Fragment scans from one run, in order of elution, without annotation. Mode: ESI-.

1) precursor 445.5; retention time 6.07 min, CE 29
191.0:12
295.3:5
313.3:100
314.3:18
331.2:19
332.3:4
415.3:37
416.4:13
427.5:13
428.6:5

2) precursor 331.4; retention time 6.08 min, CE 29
313.2:100
314.2:23
331.3:28

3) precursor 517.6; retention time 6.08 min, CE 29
341.4:3
385.3:68
386.4:18
427.5:100
428.5:35
487.4:5
488.3:4
501.4:3
517.5:5

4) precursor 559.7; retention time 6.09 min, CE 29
427.5:100
428.5:31

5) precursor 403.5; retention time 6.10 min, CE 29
148.8:11
313.3:79
314.2:17
331.2:16
332.3:4
387.3:100
388.3:31

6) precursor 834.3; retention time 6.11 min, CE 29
671.7:2
699.8:34
700.8:100
701.8:44
702.8:14
711.7:4
712.7:2
741.9:27
742.7:83
743.7:39
744.7:15
770.7:2

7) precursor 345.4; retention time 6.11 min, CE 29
313.3:100
314.3:23
331.3:29
332.3:7

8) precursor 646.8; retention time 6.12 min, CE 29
237.3:8
263.1:24
264.3:4
298.2:2
347.4:12
348.4:3
363.6:4
364.6:48
365.5:59
366.5:11
388.4:3
389.7:8
390.4:100
391.5:34
392.5:3
405.7:2
406.5:20
407.4:5
597.9:2
598.8:12
599.7:8
614.2:11
615.0:28
616.0:32
616.8:77
617.8:35
627.7:68
628.7:35
629.8:14

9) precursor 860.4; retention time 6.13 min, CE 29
697.7:12
698.7:27
699.7:38
712.7:4
723.7:27
724.7:27
725.7:82
726.6:14
727.7:15
728.8:4
738.7:3
739.9:3
769.7:18
770.9:6
782.0:4
782.6:31
783.6:38
784.5:100

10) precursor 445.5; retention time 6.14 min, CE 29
191.0:13
192.1:2
295.2:5
313.3:100
314.3:20
331.3:20
332.3:5
415.4:39
416.4:13
427.5:15
428.6:5

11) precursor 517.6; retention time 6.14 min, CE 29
341.4:3
385.4:68
386.4:19
427.4:100
428.4:38
487.4:4
501.3:2
517.4:5

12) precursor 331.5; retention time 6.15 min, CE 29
313.2:100
314.2:24
331.3:28

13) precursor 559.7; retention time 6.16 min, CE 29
427.4:100
428.4:28

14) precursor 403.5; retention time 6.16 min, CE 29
148.8:12
313.3:82
314.3:17
331.3:17
332.4:4
387.4:100
388.3:31

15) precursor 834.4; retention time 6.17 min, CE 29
673.6:2
699.7:30
700.8:100
701.7:46
702.8:14
711.6:2
742.1:27
742.9:87
743.8:42
744.9:12
758.7:2

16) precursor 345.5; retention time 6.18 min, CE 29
313.3:100
314.2:23
331.3:30
332.3:8

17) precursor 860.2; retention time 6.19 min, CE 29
580.9:2
618.7:2
637.8:4
697.6:32
698.7:55
699.7:17
712.9:4
723.6:50
724.6:26
725.6:58
726.7:15
727.7:38
729.0:15
737.4:5
767.7:6
769.6:46
770.9:26
780.7:3
782.6:100
783.7:41
784.7:68
796.4:8
797.6:4
798.6:2
841.9:3

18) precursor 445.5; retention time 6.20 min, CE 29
191.0:12
295.3:5
313.2:100
314.3:22
331.3:21
332.3:5
415.4:41
416.4:13
427.4:15
428.6:4

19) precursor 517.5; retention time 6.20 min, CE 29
341.3:3
385.4:69
386.4:20
427.4:100
428.5:35
487.4:5
501.4:3
517.6:6

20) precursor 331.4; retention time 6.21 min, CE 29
313.2:100
314.3:24
331.4:29

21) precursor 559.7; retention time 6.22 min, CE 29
427.4:100
428.4:33

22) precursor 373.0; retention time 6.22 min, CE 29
331.2:6
341.4:100
342.5:13
354.4:4
355.3:10
356.3:4
359.4:28
360.5:4
373.4:4

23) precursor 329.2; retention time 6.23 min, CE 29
230.0:2
248.1:2
252.2:2
255.2:6
282.2:4
285.2:8
293.2:4
296.3:8
297.1:2
310.5:17
311.2:100
312.3:20
329.3:12

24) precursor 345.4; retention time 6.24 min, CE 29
313.4:100
314.4:21
331.3:29
332.4:7

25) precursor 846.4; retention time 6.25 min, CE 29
697.6:6
698.8:24
699.7:41
713.6:4
714.4:3
723.5:10
725.0:19
725.6:100
726.7:15
755.6:5
767.8:2
769.0:7
769.6:15
770.8:4
782.5:13
784.0:21
784.6:93

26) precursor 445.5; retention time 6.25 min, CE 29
191.1:11
295.2:6
313.2:100
314.4:22
331.3:19
332.4:5
415.3:40
416.5:12
427.5:15
428.4:5

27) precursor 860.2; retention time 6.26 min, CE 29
697.7:13
698.7:64
699.7:41
711.6:4
712.7:13
723.4:21
724.5:24
725.6:66
726.5:10
727.6:6
728.6:4
737.8:4
738.9:3
767.5:4
769.1:6
769.8:10
770.9:8
781.8:8
782.6:51
783.6:32
784.6:100
796.4:8
797.4:4
798.5:12
860.3:2

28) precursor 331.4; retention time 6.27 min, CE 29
313.3:100
314.2:23
331.3:27

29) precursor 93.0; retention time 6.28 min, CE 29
91.8:11
92.8:100

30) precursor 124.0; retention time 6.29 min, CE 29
59.7:3
61.7:51
79.6:38
90.7:15
93.0:2
96.9:2
103.8:6
104.9:11
109.0:3
123.8:100

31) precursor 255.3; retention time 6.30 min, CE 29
84.9:2
88.9:3
123.0:1
125.0:2
140.9:1
142.0:1
147.5:2
150.8:2
154.0:3
171.0:3
177.0:1
181.3:2
182.9:3
192.1:11
193.2:5
196.7:2
205.0:2
206.8:2
209.0:4
209.9:3
211.1:20
212.1:7
213.2:2
222.6:3
223.3:3
224.0:2
226.3:3
227.0:2
228.3:2
236.0:10
237.1:33
238.3:10
239.3:5
240.9:3
241.6:2
255.3:100

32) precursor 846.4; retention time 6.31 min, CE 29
697.6:2
698.9:13
699.7:34
723.5:7
724.4:6
725.6:100
726.5:23
769.6:19
770.7:2
782.5:8
783.7:11
784.6:80

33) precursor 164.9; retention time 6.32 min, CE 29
58.9:7
59.8:5
60.8:11
70.7:5
73.8:22
74.8:19
75.7:8
83.8:12
86.0:5
86.7:21
90.8:4
92.1:17
92.9:33
99.8:15
100.9:30
101.9:19
102.9:16
105.8:7
114.8:7
117.9:9
118.9:8
120.8:95
121.9:5
131.9:13
132.9:100
133.9:12
134.9:10
136.0:33
137.0:94
143.0:4
146.0:5
146.8:32
147.9:8
148.9:62
149.8:6
164.8:32

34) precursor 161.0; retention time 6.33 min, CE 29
58.7:11
70.8:5
72.7:26
80.8:4
82.8:11
84.8:14
88.7:35
96.8:33
98.9:9
100.8:20
102.7:5
112.9:21
114.8:14
116.1:22
116.7:100
117.9:4
120.5:2
124.8:2
128.9:3
130.0:8
130.8:83
132.7:68
134.0:4
141.1:4
141.8:3
142.9:23
143.8:2
160.9:26

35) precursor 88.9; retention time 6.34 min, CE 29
75.0:1
88.8:100

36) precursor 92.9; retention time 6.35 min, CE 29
91.8:10
92.9:100

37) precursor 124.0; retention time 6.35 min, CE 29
59.7:12
61.7:100
79.1:27
79.8:80
90.8:16
91.9:9
92.9:3
96.7:3
103.8:13
104.9:28
106.0:6
123.8:98

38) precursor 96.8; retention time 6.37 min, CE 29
52.7:3
96.7:100

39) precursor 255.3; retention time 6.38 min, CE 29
87.7:2
100.9:4
126.8:4
136.8:4
144.1:2
150.9:3
162.0:3
163.0:5
171.0:6
172.1:3
183.0:2
191.0:3
192.0:5
192.9:11
195.0:19
209.1:4
210.0:7
211.0:34
219.7:4
220.9:6
222.0:2
223.1:6
224.7:13
225.4:2
227.2:3
228.3:3
229.1:3
234.2:6
236.0:7
237.1:59
238.2:21
239.7:2
241.3:4
243.1:17
246.0:2
255.2:100

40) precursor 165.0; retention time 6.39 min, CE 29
58.7:6
59.8:9
60.9:10
72.8:5
73.8:27
74.8:25
75.9:10
83.8:13
84.8:5
86.2:4
86.9:19
87.9:6
91.8:10
92.8:38
99.9:17
100.8:42
101.9:23
102.9:12
105.0:4
105.9:5
119.0:6
119.8:11
120.9:35
121.9:6
129.9:5
131.8:11
132.9:76
134.0:16
135.1:5
135.9:26
137.0:100
146.9:34
148.3:9
149.0:42
149.9:10
165.0:30

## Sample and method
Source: Nicotiana tabacum
This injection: material: leaf; method: LC-MS negative ion mode, Thermo LTQ; strain: White Burley
Title: M-CMV infected Nicotiana tabacum
Repository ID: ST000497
